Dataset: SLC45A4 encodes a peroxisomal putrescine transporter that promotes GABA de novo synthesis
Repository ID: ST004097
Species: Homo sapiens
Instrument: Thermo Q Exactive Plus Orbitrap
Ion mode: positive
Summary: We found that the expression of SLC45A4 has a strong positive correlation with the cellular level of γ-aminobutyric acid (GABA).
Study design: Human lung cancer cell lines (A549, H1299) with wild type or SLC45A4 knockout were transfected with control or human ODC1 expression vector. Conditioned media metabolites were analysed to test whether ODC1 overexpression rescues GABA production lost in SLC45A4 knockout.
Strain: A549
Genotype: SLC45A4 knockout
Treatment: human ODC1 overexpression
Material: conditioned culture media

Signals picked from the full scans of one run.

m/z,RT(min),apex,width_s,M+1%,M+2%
241.116,7.41,3.8e4,21,-,-
279.074,7.43,4.0e4,28,-,-
104.071,7.43,2.0e5,11,-,-
157.050,7.44,5.2e4,111,-,-
392.288,7.44,4.2e4,45,-,-
108.084,7.45,5.7e4,8,-,-
207.159,7.45,5.2e4,112,-,-
226.165,7.45,4.4e4,36,-,-
438.379,7.45,4.3e4,28,-,-
227.128,7.45,4.0e4,10,-,-
119.086,7.46,6.2e4,90,-,-
147.021,7.47,1.5e5,2,-,-
217.106,7.47,9.8e4,4,-,-
237.196,7.47,8.5e4,541,-,-
224.186,7.47,5.4e4,193,-,-
276.018,7.47,4.8e4,17,-,-
309.217,7.47,4.4e4,6,-,-
230.140,7.47,4.0e4,51,-,-
188.035,7.48,1.2e5,13,-,-
213.022,7.48,5.3e4,15,-,-
393.103,7.48,5.3e4,17,-,-
380.254,7.48,5.3e4,111,-,-
415.277,7.48,5.2e4,15,-,-
213.153,7.48,4.9e4,52,-,-
354.264,7.48,4.5e4,89,-,-
227.089,7.48,4.0e4,4,-,-
153.103,7.48,4.9e4,182,-,-
389.257,7.48,4.4e4,28,-,-
147.132,7.49,1.6e5,2,-,-
110.109,7.49,6.6e4,10,-,-
437.291,7.49,4.5e4,10,-,-
150.084,7.49,3.8e4,2,-,-
207.014,7.49,1.1e5,13,-,-
192.044,7.49,9.6e4,15,-,-
349.065,7.49,4.1e4,7,-,-
342.212,7.49,3.9e4,11,-,-
172.080,7.50,6.8e4,8,-,-
252.095,7.50,6.6e4,9,-,-
139.050,7.50,1.3e5,2,-,-
146.118,7.50,1.2e5,11,-,-
128.071,7.50,4.0e4,5,-,-
371.047,7.51,6.4e4,10,-,-
154.102,7.51,4.9e4,11,-,-
198.149,7.51,4.2e4,33,-,-
229.068,7.51,3.8e4,6,-,-
263.017,7.51,5.2e4,5,-,-
159.113,7.51,4.9e4,70,-,-
82.053,7.51,4.8e4,96,-,-
222.170,7.51,4.5e4,11,-,-
246.976,7.51,3.8e4,1,-,-
290.965,7.52,1.9e5,17,-,-
139.050,7.52,1.3e5,4,-,-
459.017,7.52,8.7e4,11,-,-
459.304,7.52,4.8e4,5,-,-
293.146,7.52,4.6e4,7,-,-
315.128,7.53,1.4e5,7,-,-
205.130,7.53,1.1e5,10,-,-
131.047,7.53,9.2e4,13,-,-
217.107,7.53,9.2e4,5,-,-
170.056,7.53,8.2e4,9,-,-
420.279,7.53,7.1e4,39,-,-
505.161,7.53,6.8e4,8,-,-
650.396,7.53,4.7e4,28,-,-
278.132,7.53,4.0e4,4,-,-
187.030,7.53,6.6e4,6,-,-
203.092,7.53,4.3e4,80,-,-
322.212,7.53,4.2e4,5,-,-
293.196,7.53,4.2e4,4,-,-
140.057,7.54,5.4e4,38,-,-
176.997,7.54,4.0e4,25,-,-
209.173,7.54,3.8e4,39,-,-
437.035,7.55,1.2e5,11,-,-
354.113,7.55,1.2e5,9,-,-
149.083,7.55,8.1e4,11,-,-
378.092,7.55,7.5e4,15,-,-
335.181,7.55,5.8e4,130,-,-
350.045,7.55,5.7e4,20,-,-
331.092,7.55,5.5e4,9,-,-
273.043,7.55,5.4e4,20,-,-
310.222,7.55,4.6e4,109,-,-
394.353,7.55,4.5e4,6,-,-
116.082,7.55,4.5e4,15,-,-
379.032,7.55,4.4e4,7,-,-
355.233,7.55,4.3e4,5,-,-
252.171,7.55,8.5e4,14,-,-
527.143,7.55,6.6e4,8,-,-
430.265,7.55,4.7e4,29,-,-
252.189,7.55,4.7e4,346,-,-
393.265,7.55,4.6e4,20,-,-
181.139,7.56,4.7e4,11,-,-
362.225,7.56,2.0e5,125,-,-
288.290,7.56,1.5e5,544,-,-
274.274,7.56,6.7e4,147,-,-
244.264,7.56,4.5e4,49,-,-
539.172,7.56,4.4e4,8,-,-
230.175,7.56,4.3e4,8,-,-
385.209,7.56,3.8e4,3,-,-
399.178,7.57,7.7e4,16,-,-
131.056,7.57,7.0e4,10,-,-
129.066,7.57,6.3e4,17,-,-
628.382,7.57,5.3e4,14,-,-
481.317,7.57,4.2e4,3,-,-
323.197,7.58,4.0e4,8,-,-
540.330,7.58,5.9e4,31,-,-
164.079,7.58,4.9e4,64,-,-
135.176,7.58,4.7e4,27,-,-
264.253,7.58,4.1e4,7,-,-
196.154,7.58,4.0e4,4,-,-
350.327,7.58,3.8e4,30,-,-
253.044,7.59,9.4e4,116,-,-
636.416,7.59,4.5e4,71,-,-
235.154,7.59,4.1e4,45,-,-
139.050,7.59,1.3e5,1,-,-
160.097,7.59,4.1e4,14,-,-
230.140,7.59,4.0e4,72,-,-
289.293,7.59,3.9e4,2,-,-
147.134,7.60,1.6e5,3,-,-
326.254,7.60,6.4e4,554,-,-
584.356,7.60,5.1e4,30,-,-
200.201,7.60,4.1e4,3,-,-
438.379,7.61,4.0e4,8,-,-
198.149,7.62,4.0e4,22,-,-
128.071,7.63,3.9e4,6,-,-
564.359,7.63,3.9e4,1,-,-
330.958,7.64,5.3e4,22,-,-
261.131,7.64,4.0e4,28,-,-
145.134,7.64,3.8e4,16,-,-
147.021,7.65,8.8e4,5,-,-
147.134,7.65,9.3e4,3,-,-
184.133,7.67,3.8e4,11,-,-
217.106,7.67,9.6e4,17,-,-
385.210,7.68,3.9e4,3,-,-
437.291,7.69,4.6e4,7,-,-
150.014,7.71,7.6e4,14,-,-
168.077,7.74,5.4e4,27,-,-
123.085,7.74,3.9e4,31,-,-
225.148,7.74,4.7e4,8,-,-
184.133,7.74,4.1e4,55,-,-
88.040,7.76,9.4e4,32,-,-
200.201,7.79,3.8e4,4,-,-
160.133,7.80,4.1e4,11,-,-
276.950,7.87,4.3e4,21,-,-
360.223,7.87,3.9e4,35,-,-
116.035,7.87,8.6e4,21,-,-
217.106,7.88,9.5e4,8,-,-
222.062,7.88,4.4e4,66,-,-
628.382,7.90,3.8e4,6,-,-
163.983,7.91,5.2e4,84,-,-
124.097,7.92,3.7e4,4,-,-
217.106,7.93,9.8e4,7,-,-
269.016,7.94,1.3e5,68,-,-
258.110,7.95,2.0e5,9,-,-
338.108,7.95,5.1e4,69,-,-
280.092,7.97,5.2e4,7,-,-
385.090,8.00,7.4e4,103,-,-
350.327,8.04,3.8e4,31,-,-
217.106,8.05,1.0e5,6,-,-
225.052,8.05,1.5e5,121,-,-
217.106,8.07,1.1e5,5,-,-
264.253,8.08,3.8e4,32,-,-
182.123,8.10,1.4e5,11,-,-
279.074,8.10,4.0e4,36,-,-
232.023,8.11,5.8e4,66,-,-
204.106,8.11,4.3e4,8,-,-
402.117,8.11,4.2e4,34,-,-
264.060,8.12,7.1e4,66,-,-
182.997,8.15,3.9e4,4,-,-
301.056,8.15,3.8e4,28,-,-
241.116,8.16,3.8e4,30,-,-
217.107,8.20,9.8e4,7,-,-
166.098,8.24,4.9e4,136,-,-
138.030,8.27,4.2e4,77,-,-
369.223,8.28,3.8e4,14,-,-
205.147,8.29,3.8e4,15,-,-
143.082,8.30,3.7e4,5,-,-
208.935,8.32,4.3e4,55,-,-
481.317,8.33,5.0e4,31,-,-
355.233,8.33,4.0e4,32,-,-
606.370,8.34,7.4e4,24,55,-
197.968,8.34,6.3e4,133,-,-
540.330,8.34,5.9e4,21,-,-
564.359,8.34,4.1e4,26,-,-
694.421,8.34,4.1e4,8,-,-
205.033,8.36,6.7e4,135,-,-
672.409,8.36,4.0e4,9,-,-
130.159,8.37,1.2e5,403,-,-
628.383,8.37,6.2e4,19,-,-
562.343,8.38,8.9e4,31,45,-
584.357,8.38,7.3e4,24,-,-
650.396,8.38,5.7e4,47,-,-
220.044,8.38,5.5e4,113,-,-
174.128,8.39,3.9e4,4,-,-
116.090,8.40,5.1e4,134,-,-
584.858,8.40,3.9e4,9,-,-
628.884,8.41,4.0e4,13,-,-
319.039,8.42,8.8e4,10,-,-
226.165,8.42,4.4e4,111,-,-
318.264,8.42,4.3e4,42,-,-
185.165,8.43,4.4e4,107,-,-
297.057,8.43,2.0e5,10,-,-
131.056,8.43,4.0e4,27,-,-
119.086,8.45,4.2e4,2,-,-
168.946,8.45,4.0e4,34,-,-
115.123,8.47,5.5e4,165,-,-
180.087,8.47,4.0e4,8,-,-
392.288,8.47,3.8e4,21,-,-
518.317,8.48,8.6e4,28,-,-
261.131,8.49,4.4e4,70,-,-
191.091,8.51,4.1e4,15,-,-
217.106,8.51,1.1e5,29,-,-
228.983,8.51,5.5e4,38,-,-
309.217,8.51,4.7e4,67,-,-
496.304,8.54,4.3e4,20,-,-
322.213,8.54,4.0e4,22,-,-
224.128,8.55,1.8e5,219,-,-
186.995,8.57,6.8e4,38,-,-
280.954,8.57,5.6e4,31,-,-
206.102,8.57,3.8e4,6,-,-
100.051,8.58,5.2e4,479,-,-
268.176,8.58,3.9e4,25,-,-
158.137,8.60,1.8e5,163,-,-
164.092,8.60,3.8e4,6,-,-
108.056,8.61,4.2e4,53,-,-
119.086,8.62,5.0e4,14,-,-
134.118,8.62,4.8e4,93,-,-
247.004,8.62,4.0e4,13,-,-
142.948,8.62,5.1e4,25,-,-
141.102,8.62,4.8e4,224,-,-
262.982,8.64,7.4e4,26,-,-
460.276,8.64,4.9e4,74,-,-
160.181,8.64,4.2e4,41,-,-
158.165,8.66,5.9e4,77,-,-
144.928,8.67,7.1e4,30,-,-
176.997,8.67,6.5e4,59,-,-
180.978,8.67,4.9e4,27,-,-
188.092,8.70,4.1e4,63,-,-
120.102,8.73,4.4e4,56,-,-
225.072,8.73,5.7e4,74,-,-
113.054,8.73,3.7e4,7,-,-
217.107,8.74,1.2e5,25,-,-
313.931,8.74,1.1e5,10,-,-
401.207,8.74,1.1e5,122,-,-
240.180,8.74,4.6e4,184,-,-
227.034,8.74,4.3e4,6,-,-
268.010,8.74,4.3e4,7,-,-
183.113,8.74,3.9e4,30,-,-
171.076,8.74,7.8e4,9,-,-
85.048,8.74,5.5e4,7,-,-
72.082,8.75,5.2e4,67,-,-
209.078,8.75,4.9e4,53,-,-
180.087,8.75,4.0e4,14,-,-
131.082,8.75,3.8e4,2,-,-
110.072,8.75,1.3e5,52,-,-
111.017,8.75,6.1e4,51,-,-
213.153,8.75,5.3e4,116,-,-
170.042,8.75,4.7e4,7,-,-
394.087,8.75,4.6e4,5,-,-
207.123,8.75,4.2e4,2,-,-
373.016,8.75,4.0e4,4,-,-
214.006,8.76,1.8e5,10,-,-
339.077,8.76,5.2e4,5,-,-
207.998,8.77,6.2e4,8,-,-
140.057,8.77,5.7e4,37,-,-
94.066,8.77,4.7e4,100,-,-
157.080,8.77,7.9e4,15,-,-
181.139,8.77,5.3e4,4,-,-
361.059,8.78,1.7e5,6,-,-
291.950,8.78,1.3e5,7,-,-
333.060,8.78,5.8e4,5,-,-
178.059,8.78,5.3e4,54,-,-
153.077,8.78,5.1e4,12,-,-
193.028,8.78,4.4e4,6,-,-
379.076,8.78,4.4e4,8,-,-
169.058,8.78,4.3e4,5,-,-
355.042,8.78,4.1e4,4,-,-
206.078,8.78,3.9e4,2,-,-
131.034,8.78,3.8e4,3,-,-
383.041,8.78,8.3e4,7,-,-
166.052,8.78,4.2e4,58,-,-
87.067,8.79,6.9e4,77,-,-
180.049,8.79,4.7e4,16,-,-
117.066,8.81,6.3e4,40,-,-
175.001,8.81,1.5e5,61,-,-
76.076,8.82,3.9e4,33,-,-
147.162,8.83,8.6e4,61,-,-
173.129,8.83,4.8e4,145,-,-
206.129,8.83,4.2e4,77,-,-
111.067,8.84,6.6e4,590,-,-
96.056,8.85,5.1e4,210,-,-
119.086,8.86,5.4e4,14,-,-
163.907,8.86,4.2e4,32,-,-
265.177,8.87,9.1e4,71,-,-
248.170,8.87,6.2e4,80,-,-
386.239,8.87,4.9e4,90,-,-
178.881,8.87,3.8e4,31,-,-
224.121,8.87,3.7e4,2,-,-
102.067,8.91,2.0e5,573,-,-
584.356,8.91,3.9e4,20,-,-
392.264,8.91,3.7e4,13,-,-
167.049,8.92,5.5e4,65,-,-
135.176,8.92,7.6e4,61,-,-
280.954,8.93,5.6e4,39,-,-
220.044,8.93,4.1e4,4,-,-
305.159,8.93,3.9e4,27,-,-
178.009,8.94,1.5e5,17,-,-
199.991,8.94,4.5e4,11,-,-
184.046,8.94,4.3e4,51,-,-
241.050,8.95,1.3e5,60,-,-
481.317,8.97,4.6e4,12,-,-
318.264,8.97,4.0e4,35,-,-
196.154,8.98,3.8e4,10,-,-
199.039,8.98,3.8e4,4,-,-
459.304,8.99,5.4e4,107,-,-
404.249,8.99,4.3e4,14,-,-
89.048,9.00,4.2e4,15,-,-
128.107,9.00,4.1e4,19,-,-
153.206,9.01,1.2e5,64,-,-
119.086,9.01,4.9e4,5,-,-
200.023,9.04,1.8e5,62,-,-
355.011,9.06,4.1e4,4,-,-
195.114,9.07,6.8e4,28,-,-
184.889,9.07,8.9e4,38,-,-
680.442,9.07,4.7e4,111,-,-
93.022,9.07,3.9e4,23,-,-
144.928,9.11,6.5e4,42,-,-
119.086,9.11,4.6e4,6,-,-
159.113,9.12,4.8e4,78,-,-
481.317,9.12,3.9e4,2,-,-
203.934,9.14,7.9e4,89,-,-
119.086,9.14,4.5e4,6,-,-
268.176,9.14,4.1e4,37,-,-
76.076,9.14,4.1e4,35,-,-
142.134,9.16,5.6e4,67,-,-
78.119,9.16,3.8e4,10,-,-
222.005,9.18,1.2e5,65,-,-
145.134,9.21,4.4e4,79,-,-
317.209,9.21,4.9e4,105,-,-
180.978,9.21,4.8e4,33,-,-
123.100,9.23,4.3e4,67,-,-
481.317,9.25,4.9e4,10,-,-
584.356,9.26,3.8e4,4,-,-
168.946,9.28,4.1e4,27,-,-
310.222,9.28,4.1e4,10,-,-
198.113,9.30,3.7e4,4,-,-
309.217,9.31,3.8e4,14,-,-
197.090,9.34,6.3e4,111,-,-
139.012,9.35,3.8e4,15,-,-
189.073,9.37,1.5e5,78,-,-
84.056,9.37,4.0e4,14,-,-
222.149,9.37,3.8e4,6,-,-
305.159,9.38,4.0e4,10,-,-
208.935,9.39,4.2e4,24,-,-
342.176,9.39,4.1e4,12,-,-
338.108,9.39,4.5e4,43,-,-
98.061,9.39,3.7e4,7,-,-
328.211,9.40,3.9e4,6,-,-
158.067,9.40,3.8e4,7,-,-
145.097,9.42,5.9e4,224,-,-
131.082,9.42,4.1e4,20,-,-
114.067,9.42,4.0e4,13,-,-
142.948,9.42,5.9e4,42,-,-
178.022,9.43,6.1e4,115,-,-
366.139,9.43,5.3e4,116,-,-
103.039,9.43,4.1e4,18,-,-
284.134,9.43,3.9e4,14,-,-
160.097,9.45,4.9e4,123,-,-
228.983,9.45,4.1e4,9,-,-
155.076,9.46,3.9e4,9,-,-
209.078,9.46,4.2e4,14,-,-
215.053,9.46,4.1e4,9,-,-
108.056,9.47,5.1e4,50,-,-
227.175,9.47,3.7e4,14,-,-
298.053,9.48,1.7e5,11,-,-
320.035,9.48,8.8e4,7,-,-
245.063,9.48,5.2e4,6,-,-
264.253,9.48,5.0e4,104,-,-
318.264,9.48,4.0e4,2,-,-
158.081,9.48,4.0e4,15,-,-
327.141,9.48,1.4e5,12,-,-
230.079,9.48,1.2e5,416,-,-
113.046,9.48,9.1e4,371,-,-
182.067,9.48,9.0e4,529,-,-
226.034,9.48,6.4e4,18,-,-
201.037,9.48,5.4e4,6,-,-
271.079,9.48,5.4e4,14,-,-
85.040,9.48,4.9e4,58,-,-
206.129,9.48,4.4e4,83,-,-
175.108,9.48,4.3e4,13,-,-
389.258,9.48,4.3e4,120,-,-
584.356,9.48,4.1e4,4,-,-
200.128,9.49,1.7e5,137,-,-
264.846,9.49,7.1e4,4,-,-
460.276,9.49,4.2e4,3,-,-
180.894,9.49,3.9e4,4,-,-
198.113,9.50,5.1e4,57,-,-
126.092,9.52,3.8e4,7,-,-
220.916,9.52,5.0e4,10,-,-
210.113,9.53,5.2e4,46,-,-
188.092,9.53,5.1e4,92,-,-
323.197,9.53,3.9e4,7,-,-
